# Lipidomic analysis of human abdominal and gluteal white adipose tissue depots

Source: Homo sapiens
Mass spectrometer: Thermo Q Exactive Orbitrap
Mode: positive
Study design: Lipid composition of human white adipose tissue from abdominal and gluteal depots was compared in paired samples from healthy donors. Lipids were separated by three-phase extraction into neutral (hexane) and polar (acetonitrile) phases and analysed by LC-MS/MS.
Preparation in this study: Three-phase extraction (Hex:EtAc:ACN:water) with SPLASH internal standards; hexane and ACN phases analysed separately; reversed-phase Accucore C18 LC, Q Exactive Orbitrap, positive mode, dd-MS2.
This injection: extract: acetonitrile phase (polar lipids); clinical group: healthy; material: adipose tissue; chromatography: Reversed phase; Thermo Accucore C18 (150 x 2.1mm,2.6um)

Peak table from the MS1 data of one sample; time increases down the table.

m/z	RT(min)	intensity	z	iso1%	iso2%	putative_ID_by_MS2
801.696	21.07	9.8e5	1	58	15
902.819	21.60	6.0e6	1	64	23	TG 54:3, C57H104O6 [M+NH4]+
907.774	21.60	4.4e6	1	63	21	C57H104NaO6+
923.747	21.60	7.5e5	1	59	26
876.803	21.73	1.5e7	1	62	20	TG 52:2, C55H102O6 [M+NH4]+
897.731	21.73	1.4e6	1	62	25
881.758	21.78	9.7e6	1	62	19	C55H102O6 [M+Na]+
850.787	21.96	5.7e6	1	57	18
855.743	21.96	4.1e6	1	58	17
824.772	22.18	1.2e6	1	50	18
829.727	22.18	9.2e5	1	51	16
904.835	22.80	1.6e6	1	68	23	TG 54:2, C57H106O6 [M+NH4]+
909.790	22.80	1.3e6	1	62	19
878.819	22.97	1.4e6	1	64	21	TG 52:1, C55H104O6 [M+NH4]+
883.774	22.97	1.1e6	1	63	20	C55H104O6 [M+Na]+
548.505	26.92	6.8e5	1	40	-
369.126	27.36	6.9e5	-	-	-	C21H22O4P+
279.160	27.67	1.3e6	-	-	-	C16H23O4+
418.244	27.80	1.1e6	-	-	-	C20H36NO8+
327.079	27.98	1.2e6	-	-	-
446.276	28.24	1.2e6	-	-	-	C22H40NO8+
327.009	29.21	1.3e6	-	-	-
329.006	29.21	1.2e6	-	-	-
251.186	29.65	7.7e5	-	-	-	C12H27O5+
313.144	30.58	1.1e6	-	-	-	C19H20O4 [M+H]+
414.270	31.02	2.0e6	-	-	-
395.364	31.60	7.5e5	-	-	-	C24H47N2O2+
441.299	31.64	6.7e5	-	-	-
420.886	32.00	1.7e6	1	7	-
393.299	32.00	8.6e5	-	-	-
413.267	32.04	7.5e6	-	-	-
335.126	32.39	1.5e6	-	-	-
352.898	32.44	1.2e6	-	-	-
301.142	32.57	2.0e6	1	18	-
304.300	32.57	1.5e6	1	22	-	C21H38N [M]+
488.873	32.57	1.4e6	-	-	-
556.861	32.57	1.2e6	-	-	-
624.848	32.57	1.1e6	1	11	34
692.836	32.57	8.7e5	-	-	-
760.823	32.57	7.9e5	-	-	-
447.905	32.57	7.7e5	-	-	-
430.914	32.62	2.3e7	1	7	3
498.902	32.62	1.6e7	1	8	3
362.927	32.62	1.6e7	1	6	2
566.889	32.62	1.3e7	1	10	3
634.877	32.62	1.0e7	1	12	4
702.864	32.62	9.4e6	1	11	4
770.852	32.62	7.7e6	1	13	4
838.839	32.62	6.3e6	1	13	5
906.827	32.62	4.4e6	1	14	-
974.814	32.62	3.2e6	1	16	-
1042.802	32.62	2.5e6	1	19	-
1110.789	32.62	1.7e6	1	19	-
804.845	32.62	1.6e6	-	-	-
736.858	32.62	1.6e6	-	-	-
872.833	32.62	1.3e6	-	-	-
940.820	32.62	1.1e6	-	-	-
668.871	32.62	9.5e5	-	-	-
1008.808	32.62	8.7e5	-	-	-
270.978	32.62	7.7e5	-	-	-
423.200	32.62	6.8e5	1	21	-
294.939	32.66	2.9e6	1	5	-
446.888	32.66	1.3e6	-	-	-
1178.777	32.66	1.0e6	-	-	-
256.962	32.66	1.0e6	-	-	-
378.901	32.66	9.3e5	-	-	-
514.876	32.66	8.3e5	-	-	-
582.863	32.66	7.5e5	-	-	-
460.925	32.66	6.7e5	-	-	-
300.896	32.70	1.5e6	-	-	-
368.883	32.70	1.2e6	-	-	-
436.871	32.70	1.2e6	-	-	-
504.859	32.70	1.0e6	-	-	-
572.847	32.70	8.4e5	-	-	-
640.834	32.70	6.8e5	-	-	-
